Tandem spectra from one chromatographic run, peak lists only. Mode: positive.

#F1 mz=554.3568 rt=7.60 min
554.3548 (100) 525.3536 (5) 525.8542 (2)
518.3510 (2) 389.2193 (2) 518.8517 (2)
447.2573 (2) 117.0973 (2) 145.0923 (2)
313.2777 (1)

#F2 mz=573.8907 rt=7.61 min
547.3692 (100) 540.3594 (94) 375.2063 (92)
175.1380 (89) 547.8671 (81) 253.2205 (73)
570.3793 (71) 389.2508 (69) 491.2820 (68)
117.0966 (66)

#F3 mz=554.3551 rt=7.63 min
554.3564 (100) 525.8578 (4) 525.3530 (4)
331.1750 (2) 389.2152 (2) 447.2569 (2)
313.2742 (2) 518.3465 (2) 505.2976 (1)
117.0985 (1)

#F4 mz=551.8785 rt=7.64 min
525.3542 (100) 525.8539 (79) 117.0970 (54)
389.2181 (36) 447.2603 (33) 175.1383 (32)
117.0609 (30) 505.2993 (29) 331.1732 (27)
389.2558 (21)

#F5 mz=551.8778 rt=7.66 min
525.3574 (100) 525.8555 (60) 505.3009 (57)
117.0961 (51) 447.2597 (49) 331.1724 (30)
526.3546 (20) 233.1768 (20) 131.0761 (20)
389.2529 (20)

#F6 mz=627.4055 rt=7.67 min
627.4012 (100) 591.3911 (14) 131.0758 (12)
591.8947 (11) 592.3937 (5) 117.0971 (3)
335.1915 (3) 317.1845 (2) 592.8918 (2)
103.0444 (1)

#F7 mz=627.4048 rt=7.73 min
627.4034 (100) 117.0974 (4) 335.1920 (2)
591.3934 (2) 175.1360 (2) 477.2708 (2)
598.8990 (2) 317.1796 (2) 598.3906 (1)
419.2275 (1)

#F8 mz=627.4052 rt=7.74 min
627.4035 (100) 117.0973 (4) 335.1935 (3)
103.0458 (2) 477.2672 (2) 175.1400 (2)
598.4039 (2) 131.0758 (2) 317.1827 (2)
591.3906 (2)

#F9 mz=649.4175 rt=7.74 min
649.4172 (100) 335.2594 (9) 117.0975 (5)
620.4184 (2) 103.0453 (2) 405.2138 (2)
233.1788 (2) 175.1395 (2) 186.1293 (2)
647.4523 (2)

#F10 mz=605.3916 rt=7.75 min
605.3903 (100) 117.0970 (4) 569.3843 (2)
165.0954 (2) 175.1369 (2) 433.2456 (2)
576.3878 (2) 389.2541 (2) 603.4106 (2)
576.8885 (2)

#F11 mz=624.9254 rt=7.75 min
622.0314 (100) 117.0973 (67) 621.4180 (61)
175.1393 (48) 103.0457 (42) 419.2295 (41)
598.3984 (39) 621.9197 (39) 361.1829 (37)
535.3155 (36)

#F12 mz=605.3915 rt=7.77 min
605.3901 (100) 576.3919 (3) 117.0960 (2)
165.0951 (2) 389.2494 (2) 175.1367 (2)
491.2848 (1) 433.2438 (1) 549.3254 (1)
103.0459 (1)

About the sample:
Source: Mus musculus
MS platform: impact
This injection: infection phase: post; material: feces; latitude and longitude as deposited: 32.84 N, 117.26 W; treatment: Trypanosoma cruzi infection (CL+Luc); extract: 50% methanol; method: LC-MS C18 positive ESI, maXis Impact; health: Chagas disease (infected); time: day 28 post-infection
